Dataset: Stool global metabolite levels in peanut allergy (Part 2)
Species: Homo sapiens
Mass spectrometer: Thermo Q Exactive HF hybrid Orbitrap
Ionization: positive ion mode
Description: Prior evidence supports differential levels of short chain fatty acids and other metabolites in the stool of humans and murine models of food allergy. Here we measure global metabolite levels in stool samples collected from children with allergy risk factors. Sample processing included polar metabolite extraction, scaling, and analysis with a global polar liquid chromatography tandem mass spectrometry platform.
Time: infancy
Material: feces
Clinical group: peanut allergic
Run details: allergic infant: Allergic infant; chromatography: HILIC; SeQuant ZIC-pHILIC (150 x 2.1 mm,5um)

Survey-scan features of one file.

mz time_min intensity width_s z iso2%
255.1338 3.92 1.7e5 17 - -
236.0925 3.92 1.6e5 13 - -
348.0356 3.92 1.5e5 33 - -
183.0918 3.92 1.4e5 17 - -
288.1927 3.95 4.2e5 10 - -
149.0712 3.95 3.7e5 10 - -
271.0806 3.95 3.5e5 12 - -
171.1131 3.95 3.0e5 31 - -
183.1130 3.95 2.9e5 28 - -
226.1289 3.95 2.8e5 15 - -
245.1006 3.95 2.5e5 18 - -
144.0660 3.95 2.4e5 8 - -
314.1703 3.95 1.5e5 15 - -
417.2004 3.95 1.5e5 27 - -
196.0970 3.98 4.3e5 12 - -
72.0815 3.98 3.3e5 33 - -
298.1755 3.98 2.5e5 18 - -
335.1610 3.98 1.9e5 33 - -
378.1114 3.98 1.7e5 15 - -
111.0558 3.98 1.6e5 9 - -
135.1021 3.98 1.5e5 20 - -
146.9806 3.98 1.4e5 23 - -
177.0660 3.98 1.4e5 38 - -
393.1508 3.98 1.4e5 20 - -
358.1050 4.01 7.8e5 30 1 -
373.2749 4.01 7.2e5 14 - -
341.0792 4.01 6.2e5 28 - -
302.2085 4.01 4.0e5 15 - -
312.1927 4.01 2.8e5 16 - -
353.2180 4.01 2.6e5 13 - -
364.0977 4.01 2.4e5 15 - -
168.1232 4.01 2.4e5 8 - -
264.0865 4.01 2.3e5 20 - -
273.1800 4.01 2.2e5 8 - -
637.4457 4.03 6.8e5 19 - -
192.0689 4.03 5.9e5 21 - -
100.0640 4.03 4.3e5 23 - -
196.0975 4.06 4.3e5 10 - -
149.0713 4.06 3.6e5 6 - -
625.4410 4.06 3.6e5 37 - -
